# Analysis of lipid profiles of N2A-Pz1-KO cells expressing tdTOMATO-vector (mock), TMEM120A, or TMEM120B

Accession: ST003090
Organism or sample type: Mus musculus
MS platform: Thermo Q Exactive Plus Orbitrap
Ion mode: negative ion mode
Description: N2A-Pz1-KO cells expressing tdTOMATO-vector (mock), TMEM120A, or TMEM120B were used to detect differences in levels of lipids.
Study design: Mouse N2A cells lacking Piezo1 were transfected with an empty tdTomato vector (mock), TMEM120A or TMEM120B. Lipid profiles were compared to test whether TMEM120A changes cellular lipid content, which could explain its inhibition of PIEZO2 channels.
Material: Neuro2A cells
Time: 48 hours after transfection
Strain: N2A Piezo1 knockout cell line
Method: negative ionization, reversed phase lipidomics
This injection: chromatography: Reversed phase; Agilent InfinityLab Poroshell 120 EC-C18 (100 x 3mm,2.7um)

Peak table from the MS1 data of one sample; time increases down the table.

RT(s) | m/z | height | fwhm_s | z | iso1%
555 | 239.060 | 1.6e5 | 12 | - | -
555 | 615.378 | 1.6e5 | 8 | 1 | 42
555 | 449.267 | 1.2e5 | 14 | - | -
555 | 644.297 | 1.1e5 | 15 | - | -
555 | 535.304 | 1.1e5 | 22 | - | -
555 | 1020.617 | 9.2e4 | 15 | - | -
555 | 612.388 | 7.8e4 | 13 | - | -
555 | 388.307 | 6.5e4 | 17 | - | -
555 | 476.610 | 5.6e4 | 11 | - | -
555 | 571.352 | 2.4e5 | 7 | 1 | 33
555 | 500.297 | 2.4e5 | 18 | - | -
555 | 500.293 | 1.5e5 | 12 | 3 | 46
555 | 953.568 | 1.3e5 | 13 | 1 | 71
555 | 315.254 | 1.0e5 | 21 | - | -
555 | 500.303 | 9.8e4 | 10 | 3 | 69
555 | 534.262 | 6.8e4 | 13 | - | -
555 | 430.390 | 5.9e4 | 6 | - | -
556 | 527.325 | 3.8e5 | 11 | 1 | 25
556 | 300.262 | 1.4e5 | 28 | - | -
556 | 353.216 | 1.3e5 | 18 | 1 | 31
556 | 549.302 | 1.1e5 | 19 | - | -
556 | 233.030 | 7.1e4 | 25 | - | -
556 | 598.255 | 6.9e4 | 13 | - | -
556 | 499.924 | 6.3e4 | 8 | - | -
557 | 483.299 | 5.8e5 | 12 | 1 | 31
557 | 330.265 | 3.1e5 | 11 | 1 | 20
557 | 713.353 | 2.1e5 | 10 | 1 | 34
557 | 722.288 | 1.6e5 | 20 | 1 | 39
557 | 622.372 | 1.3e5 | 10 | - | -
557 | 260.045 | 1.1e5 | 59 | - | -
557 | 804.292 | 9.1e4 | 20 | - | -
557 | 476.293 | 9.0e4 | 13 | - | -
557 | 1049.564 | 8.2e4 | 13 | 1 | 79
557 | 223.028 | 7.2e4 | 12 | - | -
557 | 223.007 | 5.9e4 | 49 | - | -
558 | 640.284 | 3.5e5 | 21 | 1 | 35
558 | 267.160 | 1.3e5 | 24 | - | -
558 | 238.037 | 9.9e4 | 6 | - | -
558 | 210.987 | 9.6e4 | 15 | - | -
559 | 488.278 | 4.7e5 | 20 | 1 | 26
560 | 205.160 | 2.6e5 | 12 | 1 | 18
560 | 690.301 | 1.2e5 | 8 | 1 | 47
560 | 1027.581 | 1.1e5 | 12 | 1 | 66
560 | 669.397 | 8.3e4 | 7 | - | -
560 | 772.305 | 7.3e4 | 7 | - | -
560 | 417.241 | 6.2e4 | 10 | - | -
560 | 526.314 | 1.2e5 | 9 | - | -
560 | 293.178 | 1.0e5 | 16 | - | -
560 | 311.202 | 8.3e4 | 15 | - | -
561 | 217.035 | 5.0e5 | 43 | - | -
561 | 339.290 | 1.5e5 | 12 | - | -
561 | 235.022 | 1.2e5 | 18 | - | -
561 | 457.364 | 8.6e4 | 7 | - | -
561 | 1004.585 | 7.6e4 | 9 | - | -
561 | 276.160 | 6.9e4 | 9 | - | -
561 | 338.132 | 6.5e4 | 13 | - | -
562 | 223.170 | 1.9e5 | 12 | - | -
562 | 800.357 | 1.8e5 | 11 | 1 | 32
562 | 251.165 | 1.2e5 | 17 | - | -
562 | 882.361 | 1.0e5 | 3 | - | -
563 | 995.614 | 3.8e5 | 8 | 1 | 56
563 | 622.334 | 1.3e5 | 9 | - | -
563 | 523.304 | 8.2e4 | 7 | - | -
563 | 469.293 | 8.1e4 | 13 | - | -
563 | 729.384 | 7.9e4 | 10 | - | -
563 | 704.338 | 7.7e4 | 7 | - | -
563 | 1159.619 | 7.0e4 | 9 | - | -
563 | 1213.685 | 5.8e4 | 9 | - | -
564 | 718.353 | 5.0e5 | 10 | 1 | 28
564 | 395.257 | 4.3e5 | 14 | 1 | 23
564 | 971.614 | 2.7e5 | 8 | 1 | 55
564 | 1131.684 | 1.4e5 | 8 | - | -
564 | 211.170 | 1.2e5 | 25 | - | -
564 | 365.165 | 1.1e5 | 13 | - | -
564 | 526.351 | 6.1e4 | 7 | - | -
565 | 480.309 | 6.0e5 | 10 | 1 | 28
565 | 1049.680 | 5.8e5 | 7 | 1 | 67
565 | 997.630 | 3.2e5 | 16 | - | -
565 | 530.301 | 2.2e5 | 12 | - | -
565 | 412.343 | 1.2e5 | 8 | - | -
565 | 763.329 | 8.9e4 | 11 | - | -
565 | 1239.703 | 8.5e4 | 5 | - | -
565 | 652.323 | 8.0e4 | 8 | - | -
565 | 318.214 | 6.7e4 | 10 | - | -
565 | 553.929 | 5.8e4 | 7 | - | -
565 | 430.354 | 5.7e4 | 15 | - | -
565 | 616.362 | 2.3e5 | 12 | 1 | 51
565 | 1094.656 | 1.9e5 | 8 | 1 | 73
565 | 285.243 | 1.3e5 | 17 | - | -
565 | 818.310 | 1.0e5 | 13 | - | -
565 | 367.162 | 9.3e4 | 7 | - | -
565 | 554.760 | 7.6e4 | 11 | - | -
565 | 649.336 | 7.6e4 | 17 | - | -
565 | 481.299 | 7.3e4 | 7 | - | -
565 | 532.298 | 6.7e4 | 10 | - | -
566 | 1021.629 | 5.2e5 | 9 | 1 | 66
566 | 681.324 | 4.8e5 | 11 | 1 | 30
566 | 580.383 | 2.1e5 | 22 | - | -
566 | 557.320 | 1.8e5 | 13 | 1 | 41
566 | 1157.699 | 1.7e5 | 11 | 1 | 77
